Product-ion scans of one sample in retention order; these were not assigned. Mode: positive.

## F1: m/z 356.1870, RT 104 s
89.060,0.09;
236.083,0.05;
248.084,0.08;
264.078,0.10;
265.085,0.05;
279.102,0.29;
280.109,0.07;
296.104,0.08;
311.128,0.14;
356.189,1.00

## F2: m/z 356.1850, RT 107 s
70.065,0.07;
236.084,0.06;
248.082,0.09;
251.106,0.07;
264.078,0.08;
279.102,0.30;
280.110,0.10;
296.104,0.08;
311.128,0.19;
356.189,1.00

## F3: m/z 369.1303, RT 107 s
82.066,0.05;
89.060,0.09;
133.065,0.07;
190.221,0.05;
194.080,0.10;
197.828,0.05;
202.060,0.13;
219.077,0.09;
351.097,0.08;
369.132,1.00

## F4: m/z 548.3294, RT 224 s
164.071,0.09;
227.154,0.06;
271.144,0.05;
299.175,0.86;
300.181,1.00;
301.190,0.23;
423.248,0.07;
424.259,0.17;
425.268,0.06;
426.275,0.07

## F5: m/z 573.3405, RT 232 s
148.073,0.28;
202.084,0.13;
269.162,0.05;
271.179,0.04;
281.162,0.04;
315.169,0.05;
323.173,0.58;
404.268,0.08;
448.257,0.69;
573.341,1.00

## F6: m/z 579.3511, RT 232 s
271.060,0.11;
299.140,0.08;
299.175,0.13;
300.185,0.13;
394.212,0.16;
408.229,0.10;
422.244,1.00;
423.253,0.23;
547.326,0.54;
579.351,0.22

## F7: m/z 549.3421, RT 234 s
164.072,0.03;
227.154,0.07;
241.171,0.06;
271.144,0.06;
285.160,0.06;
299.175,0.56;
300.183,1.00;
424.258,0.07;
425.268,0.12;
549.340,0.69

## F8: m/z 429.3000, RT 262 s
107.086,0.24;
109.065,0.16;
125.096,0.16;
133.065,0.27;
157.101,0.17;
267.174,0.20;
315.232,0.24;
393.279,0.36;
411.289,1.00;
429.304,0.77

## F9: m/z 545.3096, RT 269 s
299.141,0.25;
347.201,0.27;
348.207,0.32;
360.207,0.17;
361.215,0.32;
362.222,0.18;
406.211,0.23;
420.228,0.90;
421.236,1.00;
422.243,0.15

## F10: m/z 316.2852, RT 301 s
70.066,0.36;
81.070,0.28;
95.086,0.29;
107.049,0.17;
109.102,0.14;
181.097,0.14;
209.092,0.13;
280.263,0.27;
298.275,0.36;
316.288,1.00

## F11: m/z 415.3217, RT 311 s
81.070,0.49;
95.086,0.58;
107.086,0.41;
109.101,0.42;
119.086,0.48;
137.060,0.51;
161.133,0.48;
255.211,0.45;
397.311,0.48;
415.326,1.00

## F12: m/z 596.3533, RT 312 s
166.086,0.07;
180.102,1.00;
181.105,0.20;
303.170,0.12;
304.174,0.08;
345.181,0.14;
346.184,0.11;
470.265,0.09;
471.269,0.08;
596.353,0.17

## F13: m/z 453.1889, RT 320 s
86.060,1.00;
87.063,0.03;
176.034,0.07;
208.060,0.03;
262.044,0.08;
290.040,0.07;
318.071,0.03;
336.082,0.15;
421.135,0.18;
453.189,0.71

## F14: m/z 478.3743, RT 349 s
73.029,0.05;
86.097,0.04;
104.107,1.00;
132.102,0.13;
478.374,0.63

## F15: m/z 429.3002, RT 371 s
81.070,0.97;
95.086,1.00;
105.070,0.49;
109.101,0.50;
121.101,0.51;
137.060,0.82;
151.075,0.86;
285.185,0.53;
411.284,0.50;
429.303,0.87

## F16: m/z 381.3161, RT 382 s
143.085,0.33;
145.101,0.42;
155.070,0.27;
169.101,1.00;
183.117,0.32;
225.164,0.34;
251.179,0.86;
281.226,0.19;
299.237,0.24;
363.305,0.25

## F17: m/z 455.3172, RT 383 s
95.086,0.78;
107.086,0.53;
121.101,0.55;
161.132,0.54;
173.132,0.98;
177.164,1.00;
187.148,0.64;
189.164,0.64;
219.138,0.80;
233.154,0.62

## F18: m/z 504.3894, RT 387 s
73.029,0.05;
86.097,0.03;
104.107,1.00;
132.102,0.14;
504.389,0.58

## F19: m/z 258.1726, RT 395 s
121.089,0.09;
159.092,0.05;
199.086,0.03;
214.110,0.11;
215.154,0.06;
226.122,0.04;
228.126,0.13;
229.134,0.12;
243.149,0.74;
258.173,1.00

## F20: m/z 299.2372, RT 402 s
81.034,0.33;
81.070,0.23;
91.054,0.19;
95.049,0.24;
95.086,0.24;
105.070,0.19;
121.101,0.21;
217.195,0.20;
281.226,0.22;
299.233,1.00

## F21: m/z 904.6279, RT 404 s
71.086,0.06;
81.070,0.03;
85.101,0.03;
95.086,0.04;
155.010,0.04;
282.280,0.11;
313.274,1.00;
393.240,0.05;
436.282,0.32;
454.293,0.44

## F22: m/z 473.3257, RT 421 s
81.070,0.67;
93.070,0.45;
95.086,0.79;
107.086,0.49;
109.101,0.51;
119.085,0.37;
121.101,0.47;
137.096,0.41;
165.091,0.81;
473.319,1.00

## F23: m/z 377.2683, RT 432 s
81.070,0.48;
85.028,0.59;
91.054,0.38;
95.086,0.36;
103.039,0.62;
133.101,0.37;
217.195,1.00;
299.237,0.39;
359.258,0.38;
377.267,0.63

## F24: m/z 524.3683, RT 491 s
71.086,0.02;
86.097,0.20;
87.044,0.01;
89.060,0.05;
104.107,0.03;
121.065,0.02;
125.000,0.11;
133.086,0.03;
184.073,1.00;
524.371,0.01

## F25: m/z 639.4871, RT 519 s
321.210,0.42;
339.221,1.00;
357.231,0.44;
362.236,0.02;
375.242,0.05;
380.247,0.02;
639.487,0.20

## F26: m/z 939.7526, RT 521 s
321.210,0.40;
339.221,1.00;
357.231,0.45;
362.237,0.02;
375.242,0.05;
380.247,0.02;
639.487,0.50

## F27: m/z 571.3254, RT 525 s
112.076,0.04;
148.073,0.23;
155.070,0.02;
184.073,0.04;
202.084,1.00;
257.166,0.03;
315.168,0.78;
327.168,0.49;
486.191,0.06;
571.322,0.23

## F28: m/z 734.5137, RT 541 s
71.930,0.07;
72.937,0.17;
90.948,0.17;
128.963,0.08;
155.987,0.07;
337.182,0.07;
360.211,0.26;
364.206,0.10;
378.222,0.11;
396.232,1.00

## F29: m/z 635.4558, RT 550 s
187.064,0.01;
189.080,0.01;
213.079,0.01;
217.111,0.01;
219.128,0.01;
337.205,0.42;
355.216,1.00;
373.226,0.14;
378.231,0.02;
635.456,0.31

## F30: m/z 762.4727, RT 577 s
256.076,0.03;
331.136,0.03;
333.151,0.11;
334.159,0.28;
335.167,1.00;
337.274,0.08;
353.178,0.04;
376.196,0.03;
378.186,0.06;
408.196,0.03

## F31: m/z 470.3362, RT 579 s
81.031,0.01;
95.085,0.01;
123.078,0.01;
213.089,0.10;
214.093,0.03;
225.090,0.01;
279.230,0.02;
319.262,0.02;
321.276,0.39;
470.336,1.00

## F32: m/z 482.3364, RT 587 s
71.086,0.02;
81.070,0.01;
85.028,0.02;
85.101,0.01;
89.060,0.09;
133.085,0.03;
283.174,0.01;
299.110,0.01;
319.261,0.74;
482.332,1.00

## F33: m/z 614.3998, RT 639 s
90.948,0.09;
151.977,0.08;
165.971,0.09;
227.052,0.07;
275.073,0.13;
277.088,0.11;
278.097,0.10;
295.099,0.07;
332.144,0.14;
334.159,1.00

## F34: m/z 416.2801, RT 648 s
81.070,0.52;
83.086,0.28;
95.086,0.54;
97.101,0.21;
109.101,0.32;
119.086,0.22;
136.039,1.00;
152.034,0.34;
154.050,0.60;
416.276,0.55

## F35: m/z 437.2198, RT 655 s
131.000,0.93;
140.984,0.58;
143.000,0.63;
155.000,0.52;
157.016,1.00;
167.036,0.53;
169.015,0.84;
171.031,0.71;
190.985,0.54;
199.027,0.72

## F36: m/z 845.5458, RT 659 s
84.960,0.08;
98.975,0.28;
116.986,0.31;
134.997,0.25;
177.008,0.03;
335.229,0.03;
359.226,1.00;
377.236,0.22;
401.237,0.77;
419.247,0.41

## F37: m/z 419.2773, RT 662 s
81.070,0.03;
93.070,0.02;
95.049,0.03;
95.085,0.03;
113.060,0.04;
125.021,0.14;
359.256,0.06;
377.267,0.51;
378.270,1.00;
419.276,0.65

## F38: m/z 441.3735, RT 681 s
81.070,0.82;
93.070,0.47;
95.086,1.00;
107.086,0.65;
109.101,0.76;
119.086,0.43;
121.101,0.61;
135.117,0.48;
165.091,0.64;
441.377,0.89

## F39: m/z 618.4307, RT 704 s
72.937,0.22;
90.948,0.36;
113.976,0.26;
151.977,0.27;
238.065,0.22;
251.073,0.28;
252.082,0.23;
256.076,0.31;
334.159,0.22;
336.174,1.00

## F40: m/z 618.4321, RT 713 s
72.937,0.16;
90.948,0.19;
151.977,0.14;
265.089,0.15;
266.096,0.13;
279.104,0.22;
280.111,0.15;
283.099,0.14;
334.158,0.17;
336.175,1.00

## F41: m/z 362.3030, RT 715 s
109.101,0.02;
132.893,0.03;
321.209,0.13;
339.220,0.22;
362.303,1.00

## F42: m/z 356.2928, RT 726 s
72.081,0.14;
81.070,0.12;
83.086,0.08;
90.091,0.07;
91.057,0.17;
95.086,0.11;
109.101,0.08;
286.009,0.07;
309.899,0.13;
356.295,1.00

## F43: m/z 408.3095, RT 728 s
81.019,1.00;
94.026,0.42;
150.089,0.15;
164.105,0.16;
178.120,0.15;
206.151,0.12;
221.175,0.26;
250.178,0.74;
266.173,0.12;
408.315,0.24

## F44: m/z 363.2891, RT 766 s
79.054,0.19;
81.070,0.41;
93.070,0.17;
95.086,0.36;
107.086,0.14;
109.101,0.23;
119.085,0.14;
133.101,0.14;
345.280,0.18;
363.287,1.00

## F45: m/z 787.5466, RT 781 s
75.087,0.02;
86.096,0.18;
125.000,0.13;
184.073,1.00;
185.078,0.08;
395.255,0.03;
413.260,0.02;
787.545,0.14

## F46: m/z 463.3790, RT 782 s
81.070,0.23;
83.086,0.16;
95.086,0.28;
99.044,0.24;
125.059,0.30;
163.076,0.17;
403.357,1.00;
413.341,0.16;
431.352,0.46;
463.373,0.56

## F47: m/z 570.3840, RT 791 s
95.086,0.03;
134.046,0.05;
165.023,0.05;
182.050,1.00;
194.049,0.27;
196.065,0.18;
250.112,0.35;
502.321,0.07;
514.321,0.13;
570.382,0.42

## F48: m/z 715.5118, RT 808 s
164.920,0.08;
331.225,0.18;
373.235,0.03;
415.244,0.06;
417.262,0.05;
433.256,0.33;
435.271,0.04;
613.480,0.05;
674.166,0.03;
715.512,1.00

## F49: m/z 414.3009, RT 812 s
76.040,0.47;
97.065,0.34;
109.065,0.45;
109.101,0.31;
119.086,1.00;
121.101,0.29;
147.117,0.29;
201.164,0.29;
215.180,0.32;
339.269,0.42

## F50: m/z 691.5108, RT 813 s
215.983,0.05;
333.239,0.13;
435.272,0.31;
691.513,1.00

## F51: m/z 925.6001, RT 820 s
73.047,0.40;
91.057,1.00;
225.042,0.24;
285.010,0.34;
299.061,0.36;
355.069,0.37;
356.070,0.31;
359.029,0.30;
533.305,0.18;
925.599,0.26

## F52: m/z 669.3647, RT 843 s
97.101,0.05;
277.253,0.13;
283.265,0.07;
669.364,1.00

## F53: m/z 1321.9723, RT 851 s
125.021,0.15;
130.867,0.05;
205.199,0.06;
305.861,0.05;
377.266,0.48;
378.270,0.16;
394.139,0.06;
659.522,1.00;
660.526,0.84

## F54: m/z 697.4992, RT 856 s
95.085,0.04;
214.907,0.04;
401.267,0.43;
697.502,1.00

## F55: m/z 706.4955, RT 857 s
147.117,0.03;
251.046,0.07;
307.106,0.03;
327.078,0.77;
383.141,0.52;
439.203,0.61;
495.266,1.00;
551.328,0.63;
607.391,0.86;
663.454,0.54

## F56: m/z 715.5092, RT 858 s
81.070,0.07;
109.100,0.06;
288.779,0.06;
331.224,0.24;
433.256,0.31;
509.048,0.06;
715.512,1.00

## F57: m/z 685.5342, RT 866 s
113.060,0.02;
125.021,0.08;
278.174,0.01;
403.282,0.53;
672.276,0.02;
685.539,1.00

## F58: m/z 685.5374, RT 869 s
73.047,0.01;
80.005,0.01;
91.058,0.01;
113.060,0.02;
125.021,0.06;
403.282,0.53;
583.503,0.01;
625.514,0.01;
685.538,1.00

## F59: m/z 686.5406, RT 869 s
73.047,0.03;
91.057,0.04;
125.021,0.08;
294.245,0.02;
403.283,0.23;
404.286,0.28;
427.010,0.02;
444.109,0.02;
684.586,0.02;
686.542,1.00

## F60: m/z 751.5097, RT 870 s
147.117,0.10;
213.035,0.09;
219.271,0.07;
221.078,0.11;
264.132,0.08;
343.057,0.07;
345.167,0.17;
710.384,1.00;
711.379,0.18;
751.512,0.21

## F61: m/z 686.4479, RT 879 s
95.085,0.03;
113.060,0.05;
125.021,0.28;
403.282,1.00;
404.285,0.54;
405.295,0.15;
406.300,0.04;
583.513,0.03;
597.190,0.02;
686.438,0.18

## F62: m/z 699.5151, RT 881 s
95.086,0.06;
105.001,0.10;
216.927,0.04;
399.253,0.11;
401.265,0.20;
482.859,0.04;
522.192,0.04;
533.294,0.04;
639.505,0.05;
699.516,1.00

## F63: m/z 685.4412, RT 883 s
73.047,0.03;
87.044,0.03;
113.060,0.05;
120.003,0.03;
125.021,0.18;
403.282,1.00;
405.297,0.23;
413.237,0.05;
658.194,0.03;
685.436,0.36

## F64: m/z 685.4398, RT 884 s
91.901,0.04;
95.049,0.04;
113.060,0.04;
125.021,0.16;
401.263,0.04;
403.282,1.00;
405.297,0.29;
462.945,0.03;
623.327,0.04;
685.437,0.33

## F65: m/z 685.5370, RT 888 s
120.003,0.07;
125.021,0.06;
287.196,0.04;
401.266,0.07;
403.282,0.33;
405.299,0.11;
413.238,0.13;
625.513,0.04;
655.460,0.09;
685.546,1.00

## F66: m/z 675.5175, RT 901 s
113.060,0.02;
125.021,0.06;
238.160,0.02;
310.310,0.14;
323.258,0.02;
334.083,0.02;
375.250,0.62;
386.706,0.02;
615.497,0.02;
675.517,1.00

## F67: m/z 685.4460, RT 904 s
81.070,0.03;
113.060,0.04;
125.021,0.10;
377.189,0.03;
401.266,1.00;
403.282,0.07;
538.718,0.03;
594.335,0.03

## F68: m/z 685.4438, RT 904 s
125.021,0.11;
299.036,0.03;
344.364,0.03;
401.266,1.00;
403.282,0.08

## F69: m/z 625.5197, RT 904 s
97.122,0.06;
133.957,0.05;
309.930,0.04;
311.293,0.11;
340.358,0.09;
341.358,0.08;
575.223,0.06;
593.781,0.05;
625.518,1.00

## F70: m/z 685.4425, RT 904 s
74.998,0.03;
93.069,0.03;
125.021,0.18;
158.978,0.03;
331.095,0.04;
401.267,1.00;
403.285,0.07;
459.209,0.03;
640.990,0.03;
685.433,0.40

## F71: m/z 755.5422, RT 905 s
121.067,0.06;
195.062,0.06;
245.152,0.06;
319.761,0.06;
347.183,1.00;
361.198,0.14;
375.391,0.06;
516.171,0.06;
610.887,0.06;
755.543,0.22

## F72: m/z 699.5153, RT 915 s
81.070,0.01;
105.001,0.01;
113.059,0.02;
125.021,0.06;
299.233,0.01;
321.240,0.29;
401.266,0.47;
597.484,0.03;
639.496,0.02;
699.517,1.00

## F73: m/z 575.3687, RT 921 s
81.070,0.02;
95.085,0.02;
144.987,0.02;
184.085,0.01;
196.048,0.02;
209.055,0.74;
475.352,1.00;
493.360,0.02;
516.378,0.02;
575.370,0.11

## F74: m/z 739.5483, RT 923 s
102.859,0.04;
113.907,0.04;
226.245,0.04;
247.016,0.04;
263.015,0.04;
401.265,0.19;
445.295,0.06;
461.288,0.08;
679.525,0.13;
739.551,1.00

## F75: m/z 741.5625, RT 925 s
73.047,0.26;
91.057,0.66;
149.045,0.15;
167.056,0.51;
225.043,0.18;
239.095,0.17;
299.062,1.00;
344.977,0.14;
359.028,0.22;
741.561,0.17

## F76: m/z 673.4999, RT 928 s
125.020,0.05;
319.225,0.16;
377.267,0.44;
402.916,0.03;
563.929,0.04;
564.021,0.04;
566.157,0.04;
588.288,0.04;
628.055,0.04;
673.501,1.00

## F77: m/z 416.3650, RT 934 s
95.085,0.03;
122.073,0.05;
123.080,0.06;
150.068,0.22;
151.075,1.00;
152.083,0.08;
164.083,0.04;
177.091,0.03;
191.107,0.21;
416.365,0.71

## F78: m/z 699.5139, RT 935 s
105.001,0.08;
119.086,1.00;
120.089,0.22;
277.254,0.12;
319.227,0.06;
403.049,0.05;
403.284,0.11;
417.261,0.16;
688.602,0.04;
699.516,0.92

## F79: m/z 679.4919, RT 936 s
125.021,0.23;
327.079,0.09;
377.267,0.35;
378.270,0.60;
379.272,0.29;
399.252,0.17;
401.266,1.00;
437.186,0.07;
511.259,0.11;
567.321,0.13

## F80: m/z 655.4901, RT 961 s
125.021,0.12;
373.233,0.47;
401.268,0.08;
655.490,1.00

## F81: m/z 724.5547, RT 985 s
98.932,0.05;
301.818,0.06;
355.068,0.06;
475.392,0.07;
724.555,1.00

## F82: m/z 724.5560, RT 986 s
245.303,0.03;
417.352,0.03;
540.060,0.04;
654.691,0.04;
713.950,0.03;
724.555,1.00

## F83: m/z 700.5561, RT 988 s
73.047,0.40;
91.057,1.00;
223.064,0.23;
225.043,0.32;
285.010,0.49;
299.062,0.59;
355.070,0.80;
359.029,0.26;
371.102,0.24;
700.558,0.83

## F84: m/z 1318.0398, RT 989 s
210.175,0.05;
375.252,0.14;
401.267,0.48;
423.176,0.06;
657.505,1.00;
683.522,0.91;
697.341,0.06;
718.716,0.06;
1003.710,0.05;
1211.554,0.05

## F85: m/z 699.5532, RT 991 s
73.047,0.13;
91.058,0.35;
225.043,0.12;
285.010,0.27;
299.063,0.19;
355.072,0.31;
359.031,0.10;
371.102,0.15;
429.090,0.09;
699.555,1.00

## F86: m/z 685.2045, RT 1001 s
73.047,0.49;
91.057,1.00;
167.055,0.40;
225.043,0.30;
239.095,0.22;
359.029,0.31;
360.029,0.32;
401.268,0.26;
402.270,0.46;
430.090,0.31

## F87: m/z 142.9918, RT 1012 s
70.013,0.43;
79.018,1.00;
88.023,0.17;
100.957,0.03;
116.952,0.03;
116.972,0.03;
118.967,0.35;
119.968,0.05;
119.975,0.04;
127.968,0.03

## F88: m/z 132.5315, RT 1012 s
73.029,0.07;
79.997,0.04;
88.004,0.16;
89.002,1.00;
98.007,0.17;
100.014,0.04;
115.964,0.06;
117.959,0.27;
118.967,0.06;
121.966,0.08

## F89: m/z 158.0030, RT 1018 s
72.937,0.13;
78.997,0.14;
90.948,0.10;
97.008,0.58;
106.992,0.38;
125.003,1.00;
128.951,0.27;
135.945,0.12;
146.961,0.26;
153.956,0.11

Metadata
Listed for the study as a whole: Homo sapiens, Solanum lycopersicum
Instrument: Q Exactive
Preparation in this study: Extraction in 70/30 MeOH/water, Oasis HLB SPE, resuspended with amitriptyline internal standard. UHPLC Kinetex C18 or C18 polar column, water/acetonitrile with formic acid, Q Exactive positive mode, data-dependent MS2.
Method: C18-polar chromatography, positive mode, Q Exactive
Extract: 70/30 methanol/water, SPE
Group: mixture percent fecal 1_fecal 2_tomato_serum: 50_50_0_0
Material: mixture of extracts
Project: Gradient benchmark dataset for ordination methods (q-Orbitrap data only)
